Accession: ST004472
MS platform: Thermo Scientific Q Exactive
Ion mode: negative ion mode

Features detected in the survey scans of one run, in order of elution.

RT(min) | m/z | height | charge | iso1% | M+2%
9.70 | 323.156 | 1.2e5 | - | - | -
9.70 | 136.862 | 1.1e5 | - | - | -
9.70 | 282.096 | 9.1e4 | - | - | -
9.70 | 96.977 | 8.5e4 | - | - | -
9.70 | 175.001 | 7.9e4 | - | - | -
9.70 | 96.922 | 6.3e4 | - | - | -
9.70 | 269.125 | 6.3e4 | - | - | -
9.70 | 220.146 | 6.2e4 | - | - | -
9.70 | 130.957 | 5.6e4 | - | - | -
9.73 | 130.102 | 3.4e5 | 1 | 10 | -
9.73 | 143.071 | 1.5e5 | - | - | -
9.73 | 130.115 | 1.2e5 | - | - | -
9.73 | 130.117 | 9.0e4 | - | - | -
9.73 | 158.082 | 8.5e4 | - | - | -
9.73 | 74.024 | 8.2e4 | - | - | -
9.73 | 436.240 | 8.0e4 | - | - | -
9.73 | 129.893 | 6.8e4 | - | - | -
9.73 | 289.080 | 6.4e4 | - | - | -
9.73 | 130.047 | 6.0e4 | - | - | -
9.73 | 123.858 | 5.6e4 | - | - | -
9.73 | 110.036 | 5.5e4 | - | - | -
9.75 | 94.925 | 3.3e5 | - | - | -
9.75 | 130.065 | 2.7e5 | - | - | -
9.75 | 130.109 | 1.7e5 | - | - | -
9.75 | 212.835 | 1.6e5 | - | - | -
9.75 | 317.139 | 1.3e5 | - | - | -
9.75 | 147.031 | 1.2e5 | - | - | -
9.75 | 191.034 | 1.2e5 | - | - | -
9.75 | 365.167 | 1.0e5 | - | - | -
9.75 | 85.029 | 9.6e4 | - | - | -
9.75 | 129.993 | 9.5e4 | - | - | -
9.75 | 228.038 | 8.8e4 | - | - | -
9.75 | 130.182 | 8.3e4 | - | - | -
9.75 | 138.860 | 6.8e4 | - | - | -
9.75 | 130.127 | 6.4e4 | - | - | -
9.77 | 130.071 | 3.0e5 | - | - | -
9.77 | 582.199 | 1.7e5 | 1 | 36 | -
9.77 | 221.800 | 1.7e5 | - | - | -
9.77 | 223.798 | 1.5e5 | - | - | -
9.77 | 214.833 | 1.5e5 | - | - | -
9.77 | 150.002 | 7.3e4 | - | - | -
9.77 | 222.021 | 6.9e4 | - | - | -
9.77 | 131.071 | 6.3e4 | - | - | -
9.77 | 284.267 | 6.1e4 | - | - | -
9.77 | 165.055 | 6.0e4 | - | - | -
9.77 | 171.832 | 6.0e4 | - | - | -
9.77 | 216.830 | 5.8e4 | - | - | -
9.77 | 130.048 | 5.0e4 | - | - | -
9.77 | 118.975 | 4.1e4 | - | - | -
9.79 | 356.171 | 1.1e5 | - | - | -
9.79 | 130.113 | 8.7e4 | - | - | -
9.79 | 226.013 | 8.3e4 | - | - | -
9.79 | 588.219 | 6.7e4 | - | - | -
9.79 | 130.055 | 6.5e4 | - | - | -
9.79 | 274.096 | 4.5e4 | - | - | -
9.82 | 221.093 | 3.0e5 | 1 | 12 | -
9.82 | 130.110 | 1.1e5 | - | - | -
9.82 | 130.182 | 4.9e4 | - | - | -
9.84 | 218.093 | 1.2e5 | - | - | -
9.84 | 180.926 | 6.3e4 | - | - | -
9.84 | 116.043 | 4.1e4 | - | - | -
9.84 | 112.999 | 4.0e4 | - | - | -
9.86 | 72.009 | 5.0e4 | - | - | -
9.89 | 136.991 | 5.1e4 | - | - | -
9.89 | 198.892 | 4.3e4 | - | - | -
9.91 | 139.015 | 9.9e4 | - | - | -
9.91 | 243.062 | 8.4e4 | - | - | -
9.91 | 190.121 | 5.9e4 | - | - | -
9.91 | 213.015 | 5.2e4 | - | - | -
9.91 | 145.040 | 4.8e4 | - | - | -
9.93 | 189.953 | 6.2e4 | - | - | -
9.93 | 222.937 | 5.9e4 | - | - | -
9.96 | 189.042 | 6.6e4 | - | - | -
9.96 | 127.040 | 4.2e4 | - | - | -
9.96 | 188.939 | 4.1e4 | - | - | -
9.98 | 158.939 | 7.9e4 | - | - | -
9.98 | 183.069 | 5.2e4 | - | - | -
10.01 | 196.994 | 1.5e5 | - | - | -
10.01 | 132.982 | 1.0e5 | - | - | -
10.01 | 152.996 | 9.4e4 | - | - | -
10.01 | 127.001 | 7.5e4 | - | - | -
10.01 | 123.020 | 4.3e4 | - | - | -
10.01 | 192.030 | 4.2e4 | - | - | -
10.01 | 120.987 | 4.1e4 | - | - | -
10.01 | 128.045 | 4.1e4 | - | - | -
10.03 | 172.958 | 3.6e5 | - | - | -
10.03 | 139.087 | 7.5e4 | - | - | -
10.03 | 232.979 | 6.9e4 | - | - | -
10.03 | 166.014 | 5.4e4 | - | - | -
10.05 | 135.971 | 2.9e5 | - | - | -
10.05 | 141.071 | 8.5e4 | - | - | -
10.05 | 223.020 | 6.9e4 | - | - | -
10.05 | 216.901 | 4.2e4 | - | - | -
10.08 | 105.989 | 3.8e5 | - | - | -
10.08 | 130.051 | 1.0e5 | - | - | -
10.08 | 140.963 | 1.0e5 | - | - | -
10.08 | 124.984 | 9.9e4 | - | - | -
10.08 | 176.981 | 6.6e4 | - | - | -
10.08 | 256.995 | 6.2e4 | - | - | -
10.08 | 190.050 | 5.5e4 | - | - | -
10.08 | 164.035 | 4.1e4 | - | - | -
10.10 | 109.040 | 3.0e5 | - | - | -
10.10 | 95.025 | 2.5e5 | - | - | -
10.10 | 154.947 | 2.1e5 | - | - | -
10.10 | 134.047 | 1.4e5 | - | - | -
10.10 | 219.077 | 1.3e5 | - | - | -
10.10 | 200.023 | 8.6e4 | - | - | -
10.10 | 99.009 | 7.8e4 | - | - | -
10.10 | 174.056 | 7.6e4 | - | - | -
10.10 | 124.052 | 5.4e4 | - | - | -
10.10 | 221.030 | 4.6e4 | - | - | -
10.10 | 167.071 | 4.3e4 | - | - | -
10.10 | 121.072 | 4.2e4 | - | - | -
10.13 | 196.025 | 1.7e5 | - | - | -
10.13 | 235.072 | 1.4e5 | - | - | -
10.13 | 87.020 | 1.3e5 | - | - | -
10.13 | 161.035 | 8.4e4 | - | - | -
10.13 | 165.022 | 7.3e4 | - | - | -
10.13 | 193.910 | 5.6e4 | - | - | -
10.13 | 171.020 | 4.3e4 | - | - | -
10.15 | 168.066 | 4.6e5 | 1 | 6 | -
10.15 | 121.944 | 2.1e5 | - | - | -
10.15 | 192.958 | 1.1e5 | - | - | -
10.15 | 137.024 | 8.1e4 | - | - | -
10.15 | 190.120 | 6.4e4 | - | - | -
10.15 | 254.143 | 5.5e4 | - | - | -
10.15 | 84.009 | 5.0e4 | - | - | -
10.15 | 183.004 | 4.2e4 | - | - | -
10.17 | 130.070 | 3.5e5 | - | - | -
10.17 | 74.024 | 1.8e5 | - | - | -
10.17 | 150.056 | 1.6e5 | - | - | -
10.17 | 166.051 | 8.0e4 | - | - | -
10.17 | 180.037 | 6.3e4 | - | - | -
10.17 | 108.937 | 6.0e4 | - | - | -
10.17 | 355.093 | 5.4e4 | - | - | -
10.17 | 352.213 | 4.7e4 | - | - | -
10.17 | 88.998 | 4.1e4 | - | - | -
10.17 | 110.025 | 4.1e4 | - | - | -
10.19 | 103.040 | 3.6e5 | - | - | -
10.19 | 267.090 | 8.2e4 | - | - | -
10.19 | 226.120 | 8.1e4 | - | - | -
10.19 | 227.057 | 8.0e4 | - | - | -
10.19 | 144.066 | 6.3e4 | - | - | -
10.19 | 382.116 | 5.8e4 | - | - | -
10.19 | 223.798 | 5.4e4 | - | - | -
10.22 | 246.066 | 2.6e5 | - | - | -
10.22 | 213.093 | 2.2e5 | - | - | -
10.22 | 338.164 | 1.7e5 | - | - | -
10.22 | 214.069 | 1.4e5 | - | - | -
10.22 | 252.083 | 1.3e5 | - | - | -
10.22 | 190.042 | 1.2e5 | - | - | -
10.22 | 222.021 | 1.1e5 | - | - | -
10.22 | 227.075 | 1.1e5 | - | - | -
10.22 | 423.286 | 8.8e4 | - | - | -
10.22 | 114.019 | 7.7e4 | - | - | -
10.22 | 248.054 | 6.5e4 | - | - | -
10.22 | 173.957 | 5.8e4 | - | - | -
10.22 | 118.051 | 5.1e4 | - | - | -
10.24 | 131.042 | 4.3e5 | - | - | -
10.24 | 359.150 | 3.8e5 | 1 | 21 | -
10.24 | 188.046 | 3.7e5 | - | - | -
10.24 | 294.179 | 3.1e5 | - | - | -
10.24 | 117.019 | 2.8e5 | - | - | -
10.24 | 336.148 | 2.6e5 | - | - | -
10.24 | 430.223 | 2.5e5 | - | - | -
10.24 | 224.803 | 1.9e5 | - | - | -
10.24 | 169.833 | 1.7e5 | - | - | -
10.24 | 233.056 | 1.6e5 | - | - | -
10.24 | 236.105 | 1.4e5 | - | - | -
10.24 | 299.138 | 1.3e5 | - | - | -
10.24 | 379.118 | 1.1e5 | - | - | -
10.24 | 254.075 | 9.0e4 | - | - | -
10.24 | 150.948 | 7.7e4 | - | - | -
10.24 | 304.052 | 7.6e4 | - | - | -
10.24 | 274.096 | 7.3e4 | - | - | -
10.24 | 370.079 | 7.1e4 | - | - | -
10.24 | 251.161 | 7.0e4 | - | - | -
10.24 | 399.142 | 7.0e4 | - | - | -
10.24 | 136.040 | 6.7e4 | - | - | -
10.24 | 180.041 | 6.0e4 | - | - | -
10.26 | 306.049 | 3.2e5 | - | - | -
10.26 | 343.172 | 2.9e5 | - | - | -
10.26 | 170.080 | 2.9e5 | - | - | -
10.26 | 286.088 | 2.2e5 | - | - | -
10.26 | 317.139 | 2.2e5 | - | - | -
10.26 | 219.020 | 2.0e5 | - | - | -
10.26 | 377.122 | 1.8e5 | - | - | -
10.26 | 308.045 | 1.2e5 | - | - | -
10.26 | 226.801 | 9.4e4 | - | - | -
10.26 | 436.240 | 8.4e4 | - | - | -
10.26 | 74.962 | 8.2e4 | - | - | -
10.26 | 356.171 | 7.8e4 | - | - | -
10.26 | 240.995 | 7.6e4 | - | - | -
10.26 | 159.085 | 6.9e4 | - | - | -
10.26 | 425.175 | 6.5e4 | - | - | -
10.29 | 137.035 | 4.5e5 | - | - | -
10.29 | 285.157 | 3.7e5 | - | - | -
10.29 | 136.863 | 3.5e5 | - | - | -
10.29 | 93.046 | 2.7e5 | - | - | -
10.29 | 215.065 | 2.2e5 | - | - | -
